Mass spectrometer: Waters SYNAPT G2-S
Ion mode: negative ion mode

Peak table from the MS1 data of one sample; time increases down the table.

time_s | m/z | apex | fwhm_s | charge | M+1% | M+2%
279 | 254.917 | 5.1e2 | 13 | - | - | -
279 | 602.827 | 4.1e2 | 8 | - | - | -
281 | 394.162 | 4.5e2 | 7 | - | - | -
282 | 354.106 | 2.7e3 | 5 | 1 | 21 | -
282 | 332.125 | 2.6e3 | 4 | 1 | 32 | -
282 | 422.095 | 1.0e3 | 4 | - | - | -
282 | 128.036 | 9.7e2 | 6 | - | - | -
282 | 490.081 | 5.7e2 | 4 | - | - | -
282 | 722.830 | 4.1e2 | 59 | - | - | -
284 | 384.935 | 2.6e3 | 157 | - | - | -
284 | 450.882 | 1.1e3 | 118 | - | - | -
284 | 470.205 | 3.7e2 | 8 | - | - | -
285 | 671.336 | 6.9e2 | 6 | 1 | 45 | -
285 | 425.032 | 5.8e2 | 6 | - | - | -
285 | 131.072 | 5.3e2 | 8 | - | - | -
286 | 255.089 | 1.1e3 | 5 | - | - | -
286 | 466.854 | 5.1e2 | 36 | - | - | -
286 | 524.886 | 5.1e2 | 48 | - | - | -
286 | 602.829 | 3.6e2 | 34 | - | - | -
288 | 290.948 | 5.2e2 | 12 | - | - | -
288 | 372.901 | 4.0e2 | 10 | - | - | -
288 | 208.961 | 4.0e2 | 18 | - | - | -
288 | 660.860 | 3.9e2 | 49 | - | - | -
288 | 209.129 | 3.9e2 | 9 | - | - | -
289 | 401.181 | 6.8e2 | 8 | - | - | -
289 | 654.844 | 5.9e2 | 14 | - | - | -
289 | 444.865 | 3.8e2 | 34 | - | - | -
290 | 241.119 | 9.4e2 | 4 | - | - | -
290 | 456.899 | 5.4e2 | 16 | - | - | -
290 | 322.904 | 3.7e2 | 27 | - | - | -
291 | 285.170 | 2.5e3 | 4 | 1 | 11 | -
291 | 353.158 | 9.8e2 | 5 | - | - | -
291 | 449.237 | 4.9e2 | 4 | - | - | -
292 | 168.989 | 1.8e3 | 41 | - | - | -
292 | 439.084 | 1.4e3 | 4 | - | - | -
292 | 536.204 | 5.0e2 | 4 | - | - | -
292 | 399.165 | 4.3e2 | 5 | - | - | -
294 | 378.917 | 2.2e3 | 162 | - | - | -
294 | 376.180 | 9.2e2 | 4 | - | - | -
294 | 582.879 | 7.8e2 | 71 | - | - | -
